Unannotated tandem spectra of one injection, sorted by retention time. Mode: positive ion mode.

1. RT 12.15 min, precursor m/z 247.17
187.0607(100), 186.0488(30), 229.1040(15), 200.9934(7)

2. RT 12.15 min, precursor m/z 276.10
258.0710(100), 230.1050(24), 258.9578(17), 216.0613(13), 248.1200(12), 232.1864(10), 234.1553(9), 257.0688(8), 214.1104(6), 233.0699(6), 230.9906(6), 247.0289(5), 218.0507(5), 215.2590(5), 239.9675(5), 202.0403(4)

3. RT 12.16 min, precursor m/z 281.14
263.0235(100), 235.0833(15), 245.1824(13), 221.0992(11), 223.1037(7), 264.2176(5)

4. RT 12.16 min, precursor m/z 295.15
276.9970(100), 276.2323(22), 249.1393(20), 259.0849(14), 277.9589(9), 230.9942(8), 262.9105(7), 267.1029(6), 250.0290(6), 233.0556(5), 253.0544(5), 248.1405(5), 235.0129(5)

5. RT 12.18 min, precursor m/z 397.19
379.1236(100), 361.1101(18), 353.1474(13), 351.0831(13), 380.0693(13), 387.8257(11), 343.1703(6), 333.1835(5), 369.3286(5), 378.4072(5)

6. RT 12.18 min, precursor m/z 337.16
319.0116(100), 301.0808(18), 291.2329(12), 320.0226(8), 293.1613(8), 318.2913(7), 305.1242(6), 309.0564(6), 273.1183(5), 261.2040(5), 292.1406(4)

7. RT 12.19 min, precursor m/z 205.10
186.9771(100), 176.9651(29), 163.0220(24), 159.0229(23), 145.0262(8), 146.9868(7), 161.0916(7), 149.0906(7), 121.1121(6), 107.0006(5), 135.0551(5), 168.8924(5), 162.0108(5), 126.9433(5), 94.9459(5), 188.0747(4)

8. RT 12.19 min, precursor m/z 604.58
587.1235(100), 586.2012(94), 569.1253(35), 568.1888(28), 561.2818(18), 560.2357(17), 543.3170(16), 595.2789(12), 585.6218(12), 476.8755(9), 572.5874(9), 558.0443(9), 595.7861(8), 559.1461(8), 551.2205(8), 459.1400(8), 491.4554(7), 550.5448(6), 540.4361(6), 522.5712(5), 444.2253(5), 374.9388(5), 554.7266(5), 426.3202(5), 498.3895(5), 588.0016(5), 436.3254(5), 427.9652(5), 536.8180(4), 415.0533(4), 553.4559(4), 533.5370(4), 276.0048(4), 409.5046(4), 496.4248(4), 413.0871(4)

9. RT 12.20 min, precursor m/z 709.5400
691.0779(100), 673.1107(29), 692.2514(24), 691.6689(23), 665.1915(18), 674.2379(17), 677.3720(14), 700.1702(13), 666.3648(10), 545.4526(7), 605.9424(6), 655.1457(6), 601.1512(6), 656.3397(6), 646.2059(5), 499.2795(5), 546.3788(5), 600.1423(5), 566.2452(5), 647.1224(5), 645.3962(5), 663.5555(4), 523.0258(4)

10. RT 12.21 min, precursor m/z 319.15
301.1539(100), 273.1230(15), 283.0668(10), 291.2249(7), 275.2178(7), 257.2407(6), 287.1208(5), 259.1112(5), 274.1369(5), 255.1934(4), 277.1082(4), 302.0755(4)

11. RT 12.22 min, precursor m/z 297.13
278.9955(100), 251.0834(18), 279.9372(10), 278.2043(10), 261.2058(7), 252.1506(6), 269.2711(6), 233.1088(6), 288.1918(5)

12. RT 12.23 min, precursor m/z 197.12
178.9524(100), 154.9605(97), 169.0399(15), 110.9913(15), 137.1168(14), 108.9805(11), 161.0655(9), 151.0310(9), 125.0226(8), 135.0921(8), 152.9627(7), 139.1351(7), 82.9953(6), 180.0616(6), 106.9828(6), 127.0474(5)

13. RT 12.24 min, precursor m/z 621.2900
603.1017(100), 604.1300(32), 500.1383(27), 585.1412(24), 301.2029(8), 602.2831(7), 560.2151(6), 577.1367(6), 567.3177(5), 611.6985(5), 299.1430(5), 586.0727(4)

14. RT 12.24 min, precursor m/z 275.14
257.0324(100), 214.1554(27), 258.1119(25), 229.1218(23), 215.1038(20), 247.1060(12), 239.1472(8), 231.1059(7), 233.1451(7), 201.0990(6), 213.2081(6), 230.0247(5), 217.1700(5), 165.0508(5), 232.0184(4), 243.1549(4)

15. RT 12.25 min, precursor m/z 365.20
347.0570(100), 328.9471(18), 346.1708(14), 319.1295(12), 348.0609(11), 320.1156(7), 321.0614(6), 301.1456(6), 305.1423(5), 337.1420(4)

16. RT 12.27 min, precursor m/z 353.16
335.0968(100), 317.1755(20), 307.0962(16), 334.2925(14), 336.0508(14), 308.1328(11), 309.0931(10), 288.8752(8), 295.2068(5), 325.0962(5), 321.1076(5)

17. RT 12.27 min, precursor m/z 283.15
265.0793(100), 237.0321(25), 266.1194(17), 247.1415(16), 255.0254(11), 239.1303(9), 250.9604(7), 223.0434(6), 219.1519(5), 177.1520(4)

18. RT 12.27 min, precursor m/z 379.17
361.1128(100), 342.9920(18), 333.1454(13), 360.2068(11), 362.0374(11), 315.0672(10), 319.1723(6), 335.1846(5), 317.1835(4)

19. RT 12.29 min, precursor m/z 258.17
240.1014(100), 241.0681(60), 212.1654(31), 75.9959(25), 230.1028(25), 123.0708(15), 222.9223(15), 213.0581(14), 214.0522(12), 216.1803(11), 183.0804(11), 165.1085(9), 215.0465(9), 157.9967(6), 242.0905(6), 183.9631(5), 225.8623(5), 222.1125(5), 175.0891(5)

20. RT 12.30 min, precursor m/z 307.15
289.0630(100), 261.0591(16), 271.0396(15), 289.9937(12), 247.0808(9), 279.0968(8), 262.9185(7), 288.1061(6), 262.0066(5), 245.1408(5), 263.9918(4), 298.2527(4)

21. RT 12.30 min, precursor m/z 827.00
808.2896(100), 809.1870(81), 796.0608(22), 782.2794(17), 783.2455(13), 409.1550(12), 809.8731(12), 795.3152(10), 623.5197(8), 765.2373(8), 818.3538(7), 724.3207(7), 700.9792(7), 463.3843(7), 804.6601(6), 327.1794(5), 755.0057(5), 780.4669(5), 806.0130(5), 771.9797(5), 710.6591(5), 665.3179(4), 613.4639(4), 736.5504(4), 765.9659(4), 628.4003(4)

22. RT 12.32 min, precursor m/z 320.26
180.1439(100), 302.0638(33), 274.2200(5), 303.0167(5)

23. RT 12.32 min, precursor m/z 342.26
324.0857(100), 325.0813(45), 296.1633(13), 298.1379(13), 297.0228(12), 282.1582(11), 140.0187(11), 310.1377(10), 332.7762(9), 307.0846(9), 299.9765(8), 306.2905(7), 279.2968(6), 263.9843(6), 314.1182(6), 299.1375(4)

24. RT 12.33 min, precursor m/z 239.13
220.9872(100), 196.9855(49), 193.0507(16), 203.0268(15), 179.0462(12), 222.0928(9), 181.0458(8), 161.1247(7), 211.1231(6), 125.0116(5), 177.1901(5), 194.1168(5), 207.1770(4)

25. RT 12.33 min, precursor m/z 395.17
377.0690(100), 359.0283(21), 377.9883(18), 376.3997(16), 349.0672(16), 331.1073(10), 367.0416(6), 321.2800(4)

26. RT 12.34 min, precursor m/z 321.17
180.1437(100), 303.1164(56), 181.1074(36), 285.1505(10), 275.1125(9), 293.1113(6), 304.0869(5), 276.3088(4), 261.1763(4), 277.0492(4), 302.2920(4)

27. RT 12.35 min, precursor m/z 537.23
519.1553(100), 520.1282(24), 501.1860(24), 518.2946(22), 491.1489(9), 493.1151(8), 505.2947(7), 457.2771(5), 482.9643(5), 492.3195(4), 527.9029(4)

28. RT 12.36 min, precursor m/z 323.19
305.0205(100), 287.0912(14), 277.1097(10), 263.0371(8), 306.1204(8), 279.1659(7), 277.9965(6), 295.1595(6), 259.1670(6), 180.1844(5), 265.0634(4)

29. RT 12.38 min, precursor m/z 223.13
205.0604(100), 181.0547(34), 164.9631(24), 177.0973(23), 163.0744(17), 195.1129(11), 135.0920(5), 149.1084(5), 159.1043(5), 121.0480(5), 167.1183(5)

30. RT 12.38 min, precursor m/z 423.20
405.1279(100), 387.1117(30), 406.0544(15), 377.0456(14), 404.3121(11), 359.0805(9), 379.0462(9), 378.1433(8), 391.0744(6), 361.3055(6), 369.0344(5), 388.0295(5)

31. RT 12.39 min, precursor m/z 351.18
333.1122(100), 315.1524(20), 305.0927(15), 332.3107(10), 334.0241(9), 291.0421(6), 307.0630(5), 306.1447(5), 287.1068(4)

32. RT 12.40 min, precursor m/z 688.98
671.1636(100), 670.1768(55), 653.0284(20), 652.1685(16), 679.9270(11), 645.2000(9), 657.0045(9), 643.1899(8), 526.1925(8), 644.3156(8), 627.3889(7), 626.2649(5), 606.2440(5), 672.0870(5), 616.9534(5), 641.8588(4), 600.4287(4)

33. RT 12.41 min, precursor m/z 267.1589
249.0588(100), 221.1687(21), 231.0524(9), 250.0779(8), 207.0680(8), 239.0152(7), 224.9525(6), 223.0621(5), 205.1224(5)

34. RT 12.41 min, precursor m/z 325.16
307.0677(100), 269.1715(40), 268.2268(18), 279.1745(11), 289.1589(10), 281.2050(9), 308.1689(6), 297.1852(5), 267.1394(5), 260.9841(5), 265.0570(5), 245.1901(5), 280.0273(4)

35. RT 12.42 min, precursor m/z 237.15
219.0953(100), 195.0232(18), 191.1119(15), 177.0679(14), 209.2563(6), 193.0463(6), 201.1432(6), 179.1861(5), 177.9084(5), 192.0473(5), 173.0640(4)

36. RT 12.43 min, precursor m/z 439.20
421.1145(100), 420.2859(32), 422.2437(25), 403.1083(21), 393.0736(12), 375.2104(9), 407.0971(7), 385.0717(7), 404.1137(6), 395.2825(6), 376.0268(5), 364.1311(5), 394.1329(5), 430.2327(5), 307.1870(5), 367.2929(5)

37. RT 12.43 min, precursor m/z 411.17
393.0607(100), 375.0463(20), 365.1514(16), 394.1113(11), 392.1702(11), 376.0340(7), 351.0757(7), 347.2012(7), 366.1817(6), 383.1326(6), 367.1558(5), 349.2205(5), 368.1675(4)

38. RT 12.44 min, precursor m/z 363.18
345.0532(100), 327.1682(17), 344.2243(17), 317.0265(10), 346.1034(8), 301.2085(7), 331.1944(7), 318.2664(7), 299.0280(5), 319.2017(4)

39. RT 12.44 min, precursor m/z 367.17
349.0955(100), 331.0539(16), 348.2352(14), 321.1432(13), 350.1514(11), 322.0757(7), 303.0927(5), 323.2704(4)

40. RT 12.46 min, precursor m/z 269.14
251.0780(100), 222.9737(21), 232.9768(13), 227.0387(10), 225.0824(8), 241.0359(8), 209.0763(8), 205.0627(7), 237.1737(6), 252.0716(5), 215.2291(5), 173.0963(4)

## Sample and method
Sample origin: Ircinia campana
Acquired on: 7T LTQ FT Ultra, Thermo Fisher Scientific
Run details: material: seawater dissolved organic matter extract; method: reverse phase LC, positive ESI, FT-ICR; treatment: inhalant reef water; setting: near-shore hard bottom reef
Project: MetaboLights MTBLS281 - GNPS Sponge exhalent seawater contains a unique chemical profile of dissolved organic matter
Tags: Coral reef sea water
Accession: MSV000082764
